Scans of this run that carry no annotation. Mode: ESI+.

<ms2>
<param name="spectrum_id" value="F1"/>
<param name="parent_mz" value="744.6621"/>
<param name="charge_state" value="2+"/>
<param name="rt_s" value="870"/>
<mz>763.7545 681.5936 663.5807 547.1340 417.3459 401.3526 400.3214 399.3384 386.3417 384.3257 382.3114 355.3018 354.9426 288.3130 235.5099 145.1009 131.0855 122.0963 117.0702 109.8055 105.0697 71.7976</mz>
<i>8 12 39 8 29 55 14 39 14 100 41 15 7 7 7 10 21 15 9 7 74 8</i>
</ms2>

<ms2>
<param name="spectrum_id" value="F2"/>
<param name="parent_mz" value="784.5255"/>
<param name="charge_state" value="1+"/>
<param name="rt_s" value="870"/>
<mz>184.0732 86.0962</mz>
<i>100 7</i>
</ms2>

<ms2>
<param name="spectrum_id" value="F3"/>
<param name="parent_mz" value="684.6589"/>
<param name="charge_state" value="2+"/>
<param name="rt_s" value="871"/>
<mz>712.1435 672.5912 648.6378 402.3553 401.3522 385.3304 384.3924 384.3274 383.3907 382.3876 381.3813 367.3678 366.3643 365.3618 131.0853 118.1419 117.1384 117.0700 105.0698 103.1217 101.1153 100.1118</mz>
<i>10 12 100 26 16 74 38 60 76 73 24 19 25 12 22 10 19 20 34 11 20 53</i>
</ms2>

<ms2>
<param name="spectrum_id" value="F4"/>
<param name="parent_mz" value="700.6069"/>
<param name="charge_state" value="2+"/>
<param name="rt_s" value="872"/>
<mz>664.5717 402.3572 401.3563 400.3395 385.3293 384.3251 383.3106 268.3203 256.3326 172.3099 131.0855 121.9272 117.0699 105.0698 77.9976 75.2995 70.3466 59.2517</mz>
<i>36 55 31 27 95 100 50 22 21 23 27 21 35 93 19 18 17 18</i>
</ms2>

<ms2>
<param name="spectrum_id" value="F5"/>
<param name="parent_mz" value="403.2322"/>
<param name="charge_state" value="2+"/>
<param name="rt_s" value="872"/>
<mz>410.5027 272.6412 239.2445 191.2440 185.0806 174.6833 157.0129 139.0024 129.0179 106.3520 103.7614 102.9393 64.4971 58.1678 57.0698 53.1662</mz>
<i>8 9 9 8 64 8 46 18 100 8 8 8 6 6 6 6</i>
</ms2>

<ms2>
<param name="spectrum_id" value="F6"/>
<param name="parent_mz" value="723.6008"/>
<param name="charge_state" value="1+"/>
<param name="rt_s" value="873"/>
<mz>723.6002 630.2593 491.6507 437.1251 321.6651 319.9898 315.8040 287.2376 119.0299 59.0493 55.9659</mz>
<i>100 2 2 2 2 1 1 1 1 2 1</i>
</ms2>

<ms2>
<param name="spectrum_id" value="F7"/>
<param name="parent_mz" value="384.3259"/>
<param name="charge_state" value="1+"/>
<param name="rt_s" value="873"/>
<mz>134.0915 103.0748 88.9584 73.0284 59.0494</mz>
<i>61 86 55 85 100</i>
</ms2>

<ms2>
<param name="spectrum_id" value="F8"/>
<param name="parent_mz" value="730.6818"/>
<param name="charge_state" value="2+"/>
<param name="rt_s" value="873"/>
<mz>694.6273 667.6116 430.3840 429.3821 413.3601 412.3580 403.3672 402.3551 401.3522 386.3412 385.3296 384.3261 367.2976 355.3005 145.1010 131.0854 122.0966 117.0698 105.0698</mz>
<i>4 8 10 6 21 15 21 8 35 100 24 72 4 10 8 18 8 15 55</i>
</ms2>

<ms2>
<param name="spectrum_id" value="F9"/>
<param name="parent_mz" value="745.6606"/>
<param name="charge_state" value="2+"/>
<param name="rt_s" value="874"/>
<mz>665.5925 664.5834 582.4834 480.6881 410.8049 402.3539 401.3533 399.3348 385.3277 384.3260 383.3130 382.3090 355.2990 355.0423 279.1407 214.8805 131.0854 130.4397 117.0696 105.0696 91.9916 75.7021</mz>
<i>16 12 6 8 6 17 47 9 25 100 9 11 14 6 5 7 9 6 12 30 13 5</i>
</ms2>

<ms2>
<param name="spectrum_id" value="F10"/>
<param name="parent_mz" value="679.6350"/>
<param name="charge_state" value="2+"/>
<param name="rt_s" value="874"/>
<mz>661.6160 643.6109 397.3804 381.3839 379.3677 364.3574 143.1608 117.1388 100.1119 94.7496 94.6634 86.9791 77.5182 58.2337</mz>
<i>27 36 24 78 59 17 14 14 100 13 12 12 13 12</i>
</ms2>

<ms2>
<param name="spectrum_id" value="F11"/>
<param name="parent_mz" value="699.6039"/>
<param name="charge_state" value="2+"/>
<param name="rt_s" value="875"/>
<mz>663.5789 560.6689 433.5152 417.3470 401.3508 400.3194 399.3362 384.3254 382.3109 365.2815 356.1318 355.2993 329.2688 215.3844 171.1163 161.9381 159.8240 131.0854 122.0962 120.0811 117.0695 105.0697</mz>
<i>12 7 7 18 41 15 43 100 36 8 7 14 7 9 8 7 7 25 15 7 14 71</i>
</ms2>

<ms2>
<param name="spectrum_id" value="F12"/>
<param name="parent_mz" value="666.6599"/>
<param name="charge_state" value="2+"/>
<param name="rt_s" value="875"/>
<mz>648.6465 569.4960 398.2958 384.4013 384.3268 383.3990 382.3866 381.3816 214.8644 163.7335 142.3435 137.4040 124.5117 121.3721 117.1386 117.0700 104.1273 103.3755 100.1119 91.9920 79.0822 71.7659</mz>
<i>100 17 19 57 23 39 59 40 17 17 15 15 17 15 20 18 16 17 82 27 15 16</i>
</ms2>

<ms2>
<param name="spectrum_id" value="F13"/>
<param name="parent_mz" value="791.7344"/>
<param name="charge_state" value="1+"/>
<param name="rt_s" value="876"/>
<mz>111.0915</mz>
<i>100</i>
</ms2>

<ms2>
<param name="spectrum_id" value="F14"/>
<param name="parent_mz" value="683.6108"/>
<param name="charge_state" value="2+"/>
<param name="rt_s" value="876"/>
<mz>647.6349 401.3527 384.3256 383.3897 382.3865 381.3836 366.3630 365.3595 364.3565 355.2982 145.1012 131.0853 118.1420 117.1384 117.0695 105.0697 101.1153 100.1120</mz>
<i>100 13 40 68 100 45 16 25 13 6 5 11 5 14 10 14 23 72</i>
</ms2>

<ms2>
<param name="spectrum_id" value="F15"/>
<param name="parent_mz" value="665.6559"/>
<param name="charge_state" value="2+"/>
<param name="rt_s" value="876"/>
<mz>647.6470 401.3540 384.3243 383.3986 381.3841 366.3705 364.3568 355.2992 311.4323 300.6252 271.2102 220.1842 131.0855 117.1384 117.0697 105.0698 100.1121 95.0854 93.0132 91.9915 83.0859 59.0492</mz>
<i>64 9 42 88 86 31 24 10 6 7 8 6 13 21 9 22 100 6 6 13 7 8</i>
</ms2>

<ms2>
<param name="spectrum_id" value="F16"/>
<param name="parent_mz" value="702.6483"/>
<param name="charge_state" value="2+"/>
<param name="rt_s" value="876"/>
<mz>666.6015 402.3557 401.3522 385.3289 384.3256 368.3011 367.2990 358.3088 356.3021 355.2994 187.1479 173.1322 145.1010 143.0853 132.0888 131.0854 122.0962 118.0728 117.0697 106.0734 105.0698 95.0854</mz>
<i>13 46 33 100 71 6 5 5 14 12 4 4 9 5 7 24 7 5 20 7 37 4</i>
</ms2>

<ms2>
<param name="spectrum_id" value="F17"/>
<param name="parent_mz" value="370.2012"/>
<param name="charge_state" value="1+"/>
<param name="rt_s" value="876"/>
<mz>370.2006 363.1429 328.1553 313.2903 198.1839 182.8539 84.0806 56.9866</mz>
<i>100 5 10 4 6 4 5 4</i>
</ms2>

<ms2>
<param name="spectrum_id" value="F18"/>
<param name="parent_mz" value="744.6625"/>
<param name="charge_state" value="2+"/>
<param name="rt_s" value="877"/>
<mz>681.5907 663.5797 417.3465 401.3537 400.3193 399.3386 386.3409 384.3259 382.3108 365.2811 355.2986 328.6572 170.8206 145.1003 131.0855 122.0963 117.0697 105.0698 101.8740 95.0854 84.4620 78.8105</mz>
<i>14 31 24 40 8 38 17 100 36 7 15 5 7 9 14 12 11 54 6 7 6 5</i>
</ms2>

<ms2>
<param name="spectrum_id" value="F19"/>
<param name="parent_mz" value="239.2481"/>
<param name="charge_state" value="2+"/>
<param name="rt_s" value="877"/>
<mz>239.2479 186.7180 157.1694 130.8270 97.8229 97.4699 89.0595 83.6372 62.8735</mz>
<i>100 2 11 2 2 2 3 2 2</i>
</ms2>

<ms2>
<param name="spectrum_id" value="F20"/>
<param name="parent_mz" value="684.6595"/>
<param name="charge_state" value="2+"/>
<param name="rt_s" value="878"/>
<mz>648.6359 445.4021 402.3539 401.3508 385.3292 384.3915 384.3255 383.3892 382.3866 381.3827 367.3645 366.3627 365.3618 297.2437 286.2474 201.2204 131.0855 117.0696 105.0700 101.1153 100.1119 97.2776</mz>
<i>100 11 24 15 62 47 70 74 80 33 17 21 16 10 12 11 32 19 36 30 56 10</i>
</ms2>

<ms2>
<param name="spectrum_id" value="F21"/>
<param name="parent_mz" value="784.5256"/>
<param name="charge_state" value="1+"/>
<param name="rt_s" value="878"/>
<mz>184.0733 86.0963</mz>
<i>100 5</i>
</ms2>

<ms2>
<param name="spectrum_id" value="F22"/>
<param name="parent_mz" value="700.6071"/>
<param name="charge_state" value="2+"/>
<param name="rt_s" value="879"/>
<mz>664.5819 537.4452 402.3582 401.3529 400.3333 385.3286 384.3255 383.3148 382.3102 290.2295 221.5919 192.4929 182.4471 160.3638 143.0975 132.0879 131.0854 117.0696 105.0698 103.7676 91.1703 78.7530</mz>
<i>26 22 37 40 24 90 98 26 32 20 17 19 17 19 17 21 27 25 100 16 16 17</i>
</ms2>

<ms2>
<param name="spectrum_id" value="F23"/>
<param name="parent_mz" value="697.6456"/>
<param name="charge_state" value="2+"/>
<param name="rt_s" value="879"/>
<mz>661.6251 643.6132 598.0986 596.4935 435.5524 397.3780 381.3828 380.3564 379.3696 364.3604 240.0455 235.5238 157.9186 134.8880 113.7663 105.7691 100.1123 94.8023 92.5707 71.3774</mz>
<i>47 37 20 20 20 54 76 21 35 20 20 22 19 19 18 17 100 17 17 16</i>
</ms2>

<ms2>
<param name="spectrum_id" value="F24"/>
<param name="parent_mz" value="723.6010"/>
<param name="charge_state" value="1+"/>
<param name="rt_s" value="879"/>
<mz>723.6003 485.5192 342.6891 313.7584 143.8139 107.1166 60.9251 59.0495</mz>
<i>100 2 2 2 1 1 1 3</i>
</ms2>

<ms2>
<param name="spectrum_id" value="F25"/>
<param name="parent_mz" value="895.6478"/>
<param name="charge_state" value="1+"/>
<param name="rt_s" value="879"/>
<mz>697.8864 561.3732 385.9669 195.0361 116.9680</mz>
<i>7 6 7 100 47</i>
</ms2>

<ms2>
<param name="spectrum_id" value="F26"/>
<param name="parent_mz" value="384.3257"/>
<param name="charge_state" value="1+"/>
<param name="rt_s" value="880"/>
<mz>354.9534 272.7357 73.0284 59.0491 57.9233</mz>
<i>57 60 69 100 38</i>
</ms2>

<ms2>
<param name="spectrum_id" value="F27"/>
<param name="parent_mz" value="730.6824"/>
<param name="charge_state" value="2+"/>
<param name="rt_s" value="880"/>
<mz>667.6111 430.3872 429.3833 413.3602 412.3565 403.3687 402.3551 401.3521 386.3413 385.3287 384.3258 356.3021 355.2997 187.1483 145.1012 131.0854 122.0962 117.0697 105.0698</mz>
<i>8 10 5 22 13 23 10 34 100 22 70 4 11 4 7 18 7 15 51</i>
</ms2>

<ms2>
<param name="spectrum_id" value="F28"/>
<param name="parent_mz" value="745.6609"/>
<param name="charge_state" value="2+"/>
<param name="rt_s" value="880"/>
<mz>665.5956 664.5871 402.3558 401.3520 385.3305 384.3254 383.3138 380.1996 355.2991 332.7550 159.0978 144.0891 131.0863 122.0960 120.7030 117.0699 105.0696 102.8662 91.9978 63.0743 53.3765</mz>
<i>14 19 19 66 35 100 12 7 14 8 7 7 10 8 9 9 34 6 7 6 6</i>
</ms2>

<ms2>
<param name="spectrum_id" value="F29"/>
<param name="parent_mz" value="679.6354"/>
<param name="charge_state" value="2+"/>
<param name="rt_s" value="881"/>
<mz>698.2885 668.0381 661.6197 643.6095 431.1487 397.3776 381.3822 379.3665 246.1860 239.1230 233.3422 215.4648 131.8325 118.2374 100.1121 93.1922 72.2633 64.9470 60.6112 59.0493 59.0449 51.0932</mz>
<i>17 16 31 40 17 30 100 53 15 16 14 14 15 15 84 11 12 11 12 13 12 10</i>
</ms2>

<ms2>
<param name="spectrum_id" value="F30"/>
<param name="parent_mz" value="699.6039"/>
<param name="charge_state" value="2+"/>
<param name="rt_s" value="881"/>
<mz>663.5740 417.3463 401.3552 400.3214 399.3353 384.3259 382.3092 355.2969 160.0287 145.1006 143.0858 131.0854 126.3514 124.0393 122.0963 117.0698 109.8595 108.4622 105.0699 100.1126 77.6561 59.5508</mz>
<i>14 13 30 14 29 100 39 8 6 9 9 18 5 7 13 10 5 5 59 6 5 5</i>
</ms2>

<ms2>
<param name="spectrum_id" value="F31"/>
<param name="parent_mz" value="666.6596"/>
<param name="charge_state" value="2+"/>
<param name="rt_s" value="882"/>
<mz>648.6481 385.3291 384.4024 383.4004 382.3856 381.3824 218.2151 147.1756 117.1381 111.2466 100.1121 88.6172 67.4691 66.7362 58.5406 57.2364 54.5045</mz>
<i>100 35 87 53 69 53 18 17 21 16 93 17 15 16 13 15 13</i>
</ms2>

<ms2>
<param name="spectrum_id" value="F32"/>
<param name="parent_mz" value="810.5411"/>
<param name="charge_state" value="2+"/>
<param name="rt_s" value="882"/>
<mz>616.2068 549.3714 395.7053 271.8415 184.0734 160.0992 124.9997 111.0917 96.4092 94.0685</mz>
<i>5 5 4 5 100 4 6 4 5 4</i>
</ms2>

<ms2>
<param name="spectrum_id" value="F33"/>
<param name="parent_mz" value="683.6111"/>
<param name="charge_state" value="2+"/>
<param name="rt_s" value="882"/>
<mz>647.6344 401.3536 384.3257 383.3898 382.3865 381.3831 366.3633 365.3599 364.3571 355.3002 145.1012 131.0854 118.1423 117.1387 117.0700 105.0696 101.1153 100.1120</mz>
<i>95 13 42 67 100 47 16 20 13 7 4 11 5 15 9 12 21 71</i>
</ms2>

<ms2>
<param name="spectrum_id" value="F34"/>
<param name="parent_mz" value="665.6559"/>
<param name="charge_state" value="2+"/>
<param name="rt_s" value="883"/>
<mz>647.6454 647.2496 498.9254 460.1650 456.5506 384.3246 383.3986 381.3835 366.3721 364.3568 355.2985 273.0808 170.3804 131.0854 121.5934 117.1385 117.0693 105.0703 100.1120 95.0854 91.9917 59.0492</mz>
<i>56 6 6 7 7 31 87 100 29 24 9 5 6 13 6 20 11 15 89 6 6 8</i>
</ms2>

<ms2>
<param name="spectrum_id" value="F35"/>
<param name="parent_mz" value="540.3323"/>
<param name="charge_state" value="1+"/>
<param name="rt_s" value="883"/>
<mz>483.2399 134.9273 91.9920 67.0223 62.0739</mz>
<i>99 63 100 56 52</i>
</ms2>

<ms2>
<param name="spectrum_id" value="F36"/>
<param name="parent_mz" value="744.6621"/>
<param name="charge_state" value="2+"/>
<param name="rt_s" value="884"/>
<mz>681.5919 663.5784 483.6456 417.3472 413.5847 401.3518 400.3204 399.3386 386.3417 384.3256 382.3123 367.2936 365.2815 355.2982 131.0852 122.0964 117.0702 115.8180 105.0697 103.0656 95.0852 91.9984</mz>
<i>16 26 8 28 8 67 22 40 17 100 34 9 14 13 18 16 9 7 65 7 7 14</i>
</ms2>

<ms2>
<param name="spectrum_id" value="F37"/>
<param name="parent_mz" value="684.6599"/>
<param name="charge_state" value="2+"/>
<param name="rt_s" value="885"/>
<mz>648.6371 528.1219 458.5649 402.3558 401.3522 385.3287 384.3937 384.3263 383.3904 382.3853 381.3827 367.3648 366.3636 365.3598 356.3027 355.2971 256.3448 131.0855 110.1045 105.0697 101.1154 100.1121</mz>
<i>100 13 13 22 13 83 41 60 89 76 21 13 30 20 16 14 15 20 14 43 40 52</i>
</ms2>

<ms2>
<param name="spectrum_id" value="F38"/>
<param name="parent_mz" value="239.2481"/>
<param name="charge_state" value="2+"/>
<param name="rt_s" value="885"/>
<mz>239.2479 157.1699 144.4097 137.1708 129.4184 99.6715 89.0598 53.8539 51.0909</mz>
<i>100 9 2 2 2 2 3 2 2</i>
</ms2>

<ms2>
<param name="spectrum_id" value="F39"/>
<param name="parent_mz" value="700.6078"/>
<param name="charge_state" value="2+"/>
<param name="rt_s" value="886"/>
<mz>459.4378 418.3553 417.3484 402.3554 400.3408 396.0312 385.3301 384.3265 383.3123 219.6961 200.1786 166.5877 147.8351 141.2612 131.0858 117.0699 109.1455 105.0698 84.7993 78.7132 69.7818 55.9972</mz>
<i>22 33 35 44 27 22 88 100 29 21 23 19 22 19 27 27 20 80 21 22 20 18</i>
</ms2>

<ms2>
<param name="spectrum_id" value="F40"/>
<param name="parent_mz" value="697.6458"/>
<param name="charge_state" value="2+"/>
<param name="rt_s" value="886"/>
<mz>661.6206 643.6150 634.9003 506.8623 423.7762 397.3770 381.3835 379.3678 364.3575 346.5778 173.9418 153.6049 137.0234 120.9193 109.9339 100.9179 100.1119 99.7589 60.5258 56.6580 53.1832</mz>
<i>27 32 17 16 15 48 70 37 19 18 15 14 14 12 15 13 100 16 12 12 11</i>
</ms2>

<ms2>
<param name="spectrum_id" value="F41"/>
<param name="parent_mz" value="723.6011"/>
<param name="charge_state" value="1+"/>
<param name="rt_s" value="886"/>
<mz>723.6004 104.9301 91.9974 87.9661 59.0493</mz>
<i>100 1 2 2 2</i>
</ms2>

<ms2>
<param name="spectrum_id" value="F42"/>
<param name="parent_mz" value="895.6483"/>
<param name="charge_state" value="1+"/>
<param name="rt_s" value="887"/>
<mz>798.5208 648.2036 435.9923 384.3242 199.1508 195.0360 116.9677</mz>
<i>7 5 5 5 5 100 32</i>
</ms2>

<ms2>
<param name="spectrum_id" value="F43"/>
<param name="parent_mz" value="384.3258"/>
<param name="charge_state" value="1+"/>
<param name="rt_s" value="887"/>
<mz>372.8768 303.7590 103.0746 73.0283 59.0493 57.0699 56.9279</mz>
<i>48 44 48 100 56 59 33</i>
</ms2>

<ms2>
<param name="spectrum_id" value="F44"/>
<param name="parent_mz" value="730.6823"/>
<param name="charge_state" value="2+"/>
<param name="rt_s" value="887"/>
<mz>667.6172 430.3867 413.3600 412.3585 403.3674 402.3553 401.3519 386.3414 385.3290 384.3257 355.2999 145.1009 131.0854 122.0964 117.0696 105.0698</mz>
<i>8 6 18 10 21 6 34 100 17 68 10 5 14 9 13 45</i>
</ms2>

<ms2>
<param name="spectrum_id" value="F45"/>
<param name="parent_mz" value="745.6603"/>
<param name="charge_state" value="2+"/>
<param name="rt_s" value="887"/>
<mz>665.5944 664.5850 401.3536 385.3312 384.3253 382.3087 355.2990 174.2707 173.9495 159.1167 131.0854 128.3222 117.0697 114.6729 105.0698 91.9976 59.0492</mz>
<i>15 17 55 28 100 10 14 6 6 6 10 6 10 6 31 11 9</i>
</ms2>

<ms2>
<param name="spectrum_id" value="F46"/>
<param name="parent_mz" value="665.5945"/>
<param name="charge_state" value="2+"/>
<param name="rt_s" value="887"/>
<mz>679.0571 647.6437 486.5247 436.9751 405.0700 401.3523 384.3246 383.3996 381.3838 366.3739 364.3583 355.8761 355.3003 261.2522 145.1006 136.4911 131.3563 131.0858 117.1384 105.0698 100.1120 59.0494</mz>
<i>7 69 7 6 5 6 34 95 98 27 25 8 8 6 6 6 5 7 15 19 100 10</i>
</ms2>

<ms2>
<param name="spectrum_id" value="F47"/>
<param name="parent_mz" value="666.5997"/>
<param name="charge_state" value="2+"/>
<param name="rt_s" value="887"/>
<mz>648.6470 620.1049 485.6783 474.2648 466.5640 410.7741 385.3307 384.4016 384.3266 383.3974 382.3855 381.3828 349.9786 196.8391 105.0695 100.1120 75.6371 74.4759 53.8166</mz>
<i>66 14 14 14 14 14 26 53 16 47 48 62 14 16 18 100 12 12 12</i>
</ms2>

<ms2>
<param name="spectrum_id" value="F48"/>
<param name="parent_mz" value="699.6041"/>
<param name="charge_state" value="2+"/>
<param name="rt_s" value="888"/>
<mz>663.5726 593.1169 592.1619 527.4744 417.3474 401.3517 400.3199 399.3372 384.3259 382.3109 381.5511 355.7654 355.3009 219.5517 199.1476 195.3163 145.1009 131.0853 122.0964 117.0699 105.0699 94.0037</mz>
<i>20 9 8 9 16 40 17 39 100 45 8 11 14 9 10 9 15 19 20 16 78 9</i>
</ms2>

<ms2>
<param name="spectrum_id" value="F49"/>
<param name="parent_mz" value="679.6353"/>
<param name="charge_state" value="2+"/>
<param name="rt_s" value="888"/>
<mz>661.6208 643.6103 547.7611 483.7777 483.0451 397.3787 381.3834 379.3663 364.3545 297.4894 173.8474 163.6286 161.3308 117.1387 100.1120 73.5144 64.0290 57.2014</mz>
<i>45 46 16 17 17 42 100 68 25 17 15 17 15 26 83 13 12 11</i>
</ms2>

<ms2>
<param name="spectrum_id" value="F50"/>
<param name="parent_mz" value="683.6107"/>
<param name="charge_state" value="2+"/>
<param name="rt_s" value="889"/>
<mz>647.6347 401.3515 384.3250 383.3894 382.3865 381.3836 366.3634 365.3604 364.3553 355.2996 145.1012 131.0856 118.1417 117.1384 117.0697 105.0698 101.1154 100.1119</mz>
<i>100 12 41 73 94 41 16 22 12 7 5 8 4 10 9 11 21 64</i>
</ms2>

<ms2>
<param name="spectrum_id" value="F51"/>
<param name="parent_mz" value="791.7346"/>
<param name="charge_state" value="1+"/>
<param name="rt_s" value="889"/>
<mz>485.2345 111.0916 72.0807</mz>
<i>5 100 5</i>
</ms2>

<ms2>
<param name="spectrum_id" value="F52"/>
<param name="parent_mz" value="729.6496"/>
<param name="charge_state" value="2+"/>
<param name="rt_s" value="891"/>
<mz>693.6210 429.3828 412.3565 401.3516 385.3285 384.3255 384.2771 383.3311 355.2990 215.1789 201.1634 173.1317 159.1164 145.1012 143.0852 131.0853 122.0964 117.0696 105.0698 95.0856 91.9978</mz>
<i>12 38 96 44 6 100 6 13 13 4 6 6 7 14 5 40 9 27 50 5 6</i>
</ms2>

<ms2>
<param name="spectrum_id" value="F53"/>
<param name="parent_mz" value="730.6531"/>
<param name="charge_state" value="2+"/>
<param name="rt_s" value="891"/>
<mz>667.6152 430.3870 413.3609 412.3574 403.3675 402.3560 401.3517 386.3409 385.3292 384.3256 355.2984 145.1009 131.0854 122.0960 117.0697 105.0698</mz>
<i>9 5 13 9 19 7 28 100 15 69 12 7 16 5 12 46</i>
</ms2>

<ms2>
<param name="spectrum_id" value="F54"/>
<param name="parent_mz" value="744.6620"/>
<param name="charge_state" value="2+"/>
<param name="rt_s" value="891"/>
<mz>722.8792 681.5922 663.5778 521.3572 417.3481 403.3666 401.3516 400.3188 399.3359 386.3393 384.3254 382.3087 372.9566 355.3002 311.3161 253.2267 230.7198 131.0853 122.0964 117.0699 105.0697 59.0493</mz>
<i>8 13 25 8 15 9 51 13 33 19 100 35 7 13 7 8 8 19 20 11 48 11</i>
</ms2>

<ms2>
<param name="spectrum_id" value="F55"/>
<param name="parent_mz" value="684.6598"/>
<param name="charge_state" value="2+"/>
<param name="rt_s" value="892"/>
<mz>648.6367 605.3259 402.3541 401.3511 385.3285 384.3925 384.3269 383.3894 382.7082 382.3872 381.3825 366.3626 188.1523 171.3444 131.0853 117.1387 117.0699 105.0699 101.1153 100.1121 92.8670 86.5253</mz>
<i>100 13 27 19 96 39 57 89 10 84 36 17 10 12 24 10 17 25 32 58 11 10</i>
</ms2>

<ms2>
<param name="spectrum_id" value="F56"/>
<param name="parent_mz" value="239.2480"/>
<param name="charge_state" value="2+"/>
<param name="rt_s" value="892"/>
<mz>239.2480 215.4947 157.1697 130.6852 122.6717 103.3699 89.0597 53.4795</mz>
<i>100 3 8 2 2 2 3 2</i>
</ms2>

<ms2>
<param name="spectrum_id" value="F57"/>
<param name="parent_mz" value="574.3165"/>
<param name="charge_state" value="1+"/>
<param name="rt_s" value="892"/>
<mz>358.3460 137.9734 100.1160 91.8787</mz>
<i>99 99 91 100</i>
</ms2>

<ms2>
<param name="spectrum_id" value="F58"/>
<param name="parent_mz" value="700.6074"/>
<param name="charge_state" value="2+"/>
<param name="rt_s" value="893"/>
<mz>401.3522 385.3278 384.3247 383.3151 382.3069 367.5846 311.7733 271.6441 238.6604 196.7366 131.0851 122.0963 105.0698 103.0151</mz>
<i>29 100 87 47 29 26 25 24 23 28 32 36 71 19</i>
</ms2>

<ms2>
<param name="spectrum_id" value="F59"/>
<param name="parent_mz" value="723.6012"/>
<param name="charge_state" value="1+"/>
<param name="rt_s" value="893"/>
<mz>723.6008 91.9914 76.9242 59.0495</mz>
<i>100 2 1 2</i>
</ms2>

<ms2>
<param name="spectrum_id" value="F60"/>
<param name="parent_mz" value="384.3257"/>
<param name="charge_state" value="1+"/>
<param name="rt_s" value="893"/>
<mz>364.2403 301.1048 272.7327 103.0751 73.0283 59.0493 57.0701</mz>
<i>62 73 66 71 100 66 64</i>
</ms2>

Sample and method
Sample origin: Homo sapiens
Instrument: Thermo Q Exactive Orbitrap
Material: lung cancer cells
Strain: A549
Genotype: wild type
Method: reversed phase C30, positive mode
Treatment: 13C3 serine tracer
Time: 24 hours
Title: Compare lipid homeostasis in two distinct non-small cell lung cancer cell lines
